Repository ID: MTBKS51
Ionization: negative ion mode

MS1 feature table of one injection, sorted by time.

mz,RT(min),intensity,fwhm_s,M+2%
218.869,6.58,1.1e1,4,-
117.929,6.59,1.6e1,16,-
608.166,6.59,6.1e0,3,-
478.149,6.60,5.1e0,4,-
471.194,6.60,2.2e1,4,-
146.942,6.61,1.4e1,3,-
145.930,6.61,1.3e1,5,-
118.995,6.61,7.1e0,5,-
195.815,6.61,3.0e0,5,-
603.341,6.62,1.8e1,3,-
173.869,6.62,1.0e1,6,-
135.900,6.64,7.1e0,7,-
490.128,6.67,3.3e1,5,-
117.931,6.68,1.0e1,5,-
661.245,6.69,1.4e1,6,-
206.973,6.70,2.1e1,10,-
601.270,6.70,1.3e1,5,-
118.992,6.70,8.1e0,5,-
135.904,6.70,5.1e0,4,-
127.873,6.71,1.6e1,5,-
174.873,6.71,1.3e1,3,-
115.921,6.71,2.6e1,14,-
183.013,6.71,1.5e1,6,-
501.291,6.71,7.7e0,3,-
136.884,6.71,6.5e0,3,-
100.933,6.72,1.7e1,6,-
114.947,6.74,6.1e0,5,-
206.978,6.77,1.6e1,4,-
490.128,6.78,2.1e1,3,-
162.983,6.78,1.5e1,5,-
173.871,6.78,8.7e0,3,-
218.868,6.78,7.1e0,6,-
604.337,6.79,9.1e0,5,-
677.142,6.79,9.1e0,3,-
157.861,6.79,6.1e0,5,-
133.015,6.79,5.1e0,3,-
118.950,6.79,4.1e0,4,-
534.052,6.81,1.5e1,5,-
103.922,6.81,1.4e1,9,-
215.869,6.81,1.0e1,4,-
